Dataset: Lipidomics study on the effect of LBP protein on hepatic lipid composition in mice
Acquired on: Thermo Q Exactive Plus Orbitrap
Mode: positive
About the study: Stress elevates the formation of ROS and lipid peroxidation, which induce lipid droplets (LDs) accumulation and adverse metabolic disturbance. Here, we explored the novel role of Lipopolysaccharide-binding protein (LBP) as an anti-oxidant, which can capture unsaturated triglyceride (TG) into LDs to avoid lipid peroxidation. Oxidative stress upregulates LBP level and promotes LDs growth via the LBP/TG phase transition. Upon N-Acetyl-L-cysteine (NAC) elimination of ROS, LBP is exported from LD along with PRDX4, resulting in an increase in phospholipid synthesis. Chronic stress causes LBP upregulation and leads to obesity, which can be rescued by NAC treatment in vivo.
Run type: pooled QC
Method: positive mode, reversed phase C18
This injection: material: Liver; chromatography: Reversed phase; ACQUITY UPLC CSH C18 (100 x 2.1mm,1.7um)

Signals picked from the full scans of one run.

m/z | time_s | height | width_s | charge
296.296 | 206 | 5.8e5 | 26 | 1
510.394 | 209 | 8.0e5 | 12 | 1
538.390 | 212 | 3.6e6 | 12 | 1
560.371 | 213 | 7.9e5 | 10 | 1
308.296 | 215 | 8.5e5 | 26 | 1
394.218 | 215 | 8.0e5 | 12 | 1
466.332 | 215 | 7.5e5 | 12 | 1
387.183 | 215 | 7.0e5 | 14 | 1
546.356 | 215 | 6.3e5 | 10 | 1
455.171 | 216 | 6.1e5 | 14 | 1
270.280 | 217 | 6.3e5 | 11 | 1
424.284 | 217 | 6.2e5 | 10 | -
228.197 | 219 | 2.1e6 | 12 | 1
250.179 | 219 | 9.6e5 | 11 | 1
244.192 | 219 | 7.1e5 | 11 | 1
430.366 | 219 | 6.4e5 | 10 | -
431.386 | 220 | 2.7e6 | 11 | 1
468.348 | 224 | 4.2e5 | 11 | 1
678.475 | 228 | 1.2e6 | 19 | 1
688.374 | 239 | 4.6e5 | 12 | 1
328.322 | 245 | 7.9e5 | 13 | 1
369.353 | 253 | 4.9e5 | 11 | 1
496.342 | 258 | 5.5e6 | 6 | 1
552.405 | 258 | 3.9e6 | 12 | 1
524.374 | 258 | 3.7e6 | 6 | 1
520.343 | 258 | 1.2e6 | 6 | -
522.359 | 258 | 1.1e6 | 6 | 1
544.343 | 258 | 1.0e6 | 6 | -
568.343 | 258 | 5.9e5 | 6 | -
628.198 | 263 | 1.8e6 | 11 | 1
565.569 | 264 | 7.2e5 | 11 | 1
409.276 | 264 | 4.7e5 | 11 | 1
567.585 | 266 | 1.2e7 | 8 | 1
306.278 | 266 | 1.0e6 | 11 | 1
325.323 | 266 | 8.3e5 | 10 | 1
593.601 | 273 | 8.8e6 | 9 | 1
332.294 | 275 | 5.7e6 | 12 | 1
293.285 | 275 | 2.8e6 | 10 | 1
510.358 | 275 | 2.1e6 | 10 | 1
319.264 | 275 | 1.5e6 | 11 | 1
